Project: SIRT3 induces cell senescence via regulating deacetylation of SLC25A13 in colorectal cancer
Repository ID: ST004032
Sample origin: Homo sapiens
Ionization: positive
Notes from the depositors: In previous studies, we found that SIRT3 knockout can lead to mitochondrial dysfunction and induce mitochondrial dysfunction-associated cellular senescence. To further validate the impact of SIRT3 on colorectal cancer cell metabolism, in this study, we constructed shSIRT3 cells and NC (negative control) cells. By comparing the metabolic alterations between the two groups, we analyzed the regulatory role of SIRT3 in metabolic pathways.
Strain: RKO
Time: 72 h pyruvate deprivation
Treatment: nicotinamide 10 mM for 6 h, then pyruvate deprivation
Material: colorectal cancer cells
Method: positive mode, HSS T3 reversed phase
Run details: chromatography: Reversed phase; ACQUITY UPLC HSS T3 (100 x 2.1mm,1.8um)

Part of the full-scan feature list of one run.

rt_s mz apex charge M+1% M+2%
780 796.5202 2.4e5 - - -
780 518.3193 2.4e5 - - -
781 284.2931 4.4e6 1 22 -
781 468.3870 1.7e6 1 28 -
781 424.3605 1.5e6 1 25 -
781 242.2464 6.0e5 - - -
781 587.3456 5.6e5 - - -
781 88.1122 4.9e5 - - -
781 740.5514 4.1e5 1 38 -
781 408.3661 3.2e5 - - -
781 452.3920 2.7e5 - - -
782 380.3348 1.3e6 1 20 -
782 688.5164 3.7e5 - - -
782 474.3457 3.6e5 - - -
782 110.0599 2.5e5 - - -
783 242.2829 2.5e5 - - -
784 237.6593 1.7e6 2 38 -
784 162.1269 1.0e6 - - -
784 240.2309 8.1e5 - - -
784 226.2153 8.1e5 - - -
784 605.4198 5.1e5 - - -
784 482.4027 2.9e5 - - -
784 239.1475 2.8e5 - - -
784 84.5841 1.5e6 - - -
784 379.3659 1.2e6 1 27 -
784 397.3771 4.9e5 - - -
784 83.0857 4.7e5 - - -
784 280.1609 3.9e5 - - -
785 473.3421 2.0e6 - - -
785 96.8418 1.6e6 - - -
785 303.3031 1.5e6 1 29 -
785 338.5411 1.4e6 - - -
785 517.3685 1.1e6 - - -
785 268.2618 9.1e5 - - -
785 212.1999 5.7e5 - - -
785 198.1843 5.3e5 - - -
785 91.0543 3.8e5 - - -
785 95.0855 3.2e5 - - -
786 352.3186 3.9e6 1 23 -
786 429.3163 2.1e6 1 23 -
786 385.2904 1.5e6 1 23 -
786 338.5451 1.2e6 - - -
786 341.2636 9.7e5 - - -
786 282.2772 8.5e5 - - -
786 254.2463 7.1e5 - - -
786 395.3616 6.4e5 - - -
786 438.2638 5.8e5 - - -
786 296.2933 5.2e5 - - -
786 363.3080 5.0e5 - - -
786 84.8350 4.8e5 - - -
786 409.3398 4.3e5 - - -
786 749.5261 3.6e5 - - -
787 96.8406 1.2e6 - - -
787 338.1332 9.2e5 - - -
787 101.0345 7.1e5 - - -
787 297.2391 3.7e5 - - -
788 300.2878 3.9e6 1 19 -
789 776.5526 3.6e5 - - -
790 362.2669 2.3e6 - - -
790 376.2460 7.0e5 - - -
790 359.1644 6.9e5 - - -
790 287.2352 5.4e5 - - -
790 338.5350 4.4e5 - - -
791 701.2121 3.8e5 - - -
791 437.0821 2.8e5 - - -
792 770.5040 9.7e5 - - -
792 563.3457 8.4e5 - - -
792 465.1454 6.8e5 - - -
792 752.5510 4.7e5 - - -
792 722.5063 3.6e5 - - -
793 806.5625 4.0e6 1 51 -
793 768.5467 3.8e6 1 46 11
793 728.5158 3.7e6 1 43 -
793 312.2514 3.1e6 - - -
793 421.1080 2.6e6 1 23 -
793 740.5515 2.5e6 1 46 -
793 768.5840 2.2e6 1 37 -
793 142.0968 2.0e6 - - -
793 518.3191 1.8e6 1 34 -
793 738.5361 1.7e6 1 51 -
793 830.5623 1.6e6 1 47 -
793 794.5614 1.5e6 1 53 -
793 790.5669 1.4e6 1 51 -
793 255.2304 1.4e6 - - -
793 742.5308 1.4e6 1 55 -
793 832.5780 1.3e6 1 35 -
793 814.5664 1.1e6 1 53 -
793 742.5674 1.1e6 1 42 -
793 804.5469 1.1e6 1 50 -
793 685.4315 1.1e6 1 50 -
793 766.5681 1.0e6 1 59 -
793 83.8362 1.0e6 - - -
793 816.5822 1.0e6 1 44 -
793 714.5369 9.9e5 1 41 -
793 752.5149 9.3e5 1 44 -
793 283.2615 8.7e5 - - -
793 764.5519 8.1e5 1 49 -
793 856.5780 6.9e5 1 79 -
793 828.5457 6.7e5 - - -
793 788.5520 6.6e5 1 55 -
793 712.5204 6.5e5 1 40 -
793 502.2878 6.3e5 - - -
793 83.8348 6.2e5 - - -
793 818.5983 6.1e5 - - -
793 237.2201 6.1e5 - - -
793 469.2905 6.1e5 - - -
793 86.7268 6.1e5 - - -
793 101.0709 5.9e5 - - -
793 795.6035 5.8e5 - - -
793 767.5356 5.5e5 - - -
793 86.9508 5.2e5 - - -
793 406.3264 5.2e5 - - -
793 387.2457 5.2e5 - - -
793 840.5824 5.2e5 - - -
793 798.5329 5.1e5 - - -
793 796.5198 4.6e5 1 70 -
793 83.9477 4.3e5 - - -
793 112.0503 4.2e5 - - -
793 377.0931 4.0e5 - - -
793 140.0675 4.0e5 - - -
793 854.5634 3.8e5 - - -
793 265.2512 3.7e5 - - -
793 86.7253 3.5e5 - - -
793 343.2828 3.5e5 - - -
793 748.5714 3.3e5 - - -
793 449.3578 3.1e5 - - -
793 76.0396 2.9e5 - - -
793 377.0824 2.9e5 - - -
793 132.0762 2.6e5 - - -
793 86.8383 2.5e5 - - -
793 768.0401 2.5e5 - - -
793 83.9464 2.5e5 - - -
793 99.0134 2.4e5 - - -
793 87.0622 2.4e5 - - -
793 691.5417 2.4e5 - - -
793 86.9494 2.4e5 - - -
794 83.0606 4.4e6 - - -
794 331.2613 1.8e6 1 27 -
794 96.8409 1.0e6 - - -
794 657.1749 9.4e5 1 40 -
794 726.4995 5.0e5 - - -
794 740.5158 4.9e5 - - -
794 390.3112 3.8e5 - - -
794 802.5304 3.7e5 - - -
794 75.1001 3.5e5 - - -
794 472.4101 3.4e5 - - -
794 374.2870 3.0e5 - - -
794 778.5313 3.0e5 - - -
795 316.2287 2.5e6 1 17 -
795 336.1257 5.1e5 - - -
795 822.5172 4.6e5 - - -
795 381.2975 4.1e5 - - -
795 217.1036 3.6e5 - - -
796 242.2464 1.3e6 - - -
796 476.3554 1.0e6 - - -
796 261.1294 6.5e5 - - -
796 663.4629 5.7e5 - - -
796 497.2846 4.5e5 - - -
796 504.3869 4.5e5 - - -
796 772.5192 4.1e5 1 49 -
796 453.3165 4.0e5 - - -
796 848.5337 3.9e5 - - -
796 708.5075 3.8e5 - - -
796 305.1554 3.3e5 - - -
796 746.5060 3.2e5 1 60 -
796 799.5384 2.8e5 - - -
796 111.5211 2.7e5 - - -
796 850.5489 2.4e5 - - -
797 105.0422 4.2e6 1 5 -
797 90.9768 1.5e6 - - -
797 619.4353 9.8e5 1 36 -
797 147.0848 8.4e5 - - -
797 103.9553 3.7e5 - - -
797 188.9567 2.5e5 - - -
797 413.3214 2.4e5 - - -
798 89.5068 3.0e6 - - -
798 531.3839 1.7e6 1 37 -
798 575.4097 1.5e6 1 29 -
798 331.2823 8.9e5 - - -
798 313.2718 7.2e5 - - -
798 311.2539 4.2e5 - - -
798 457.3474 3.0e5 - - -
798 707.4882 2.9e5 - - -
799 399.3058 2.7e6 1 24 -
799 149.0977 4.6e5 - - -
799 422.3817 3.2e5 - - -
800 443.3318 3.1e6 1 25 -
800 487.3578 2.2e6 1 28 -
800 355.2798 1.6e6 1 35 -
800 326.3398 5.9e5 - - -
800 270.2776 4.8e5 - - -
800 360.2547 2.6e5 - - -
801 338.2669 2.0e6 - - -
801 281.2459 1.3e6 - - -
801 352.2462 1.3e6 - - -
801 518.3190 8.7e5 - - -
801 147.0984 5.5e5 - - -
801 714.5362 5.3e5 - - -
801 411.3809 4.1e5 - - -
801 771.5082 4.0e5 - - -
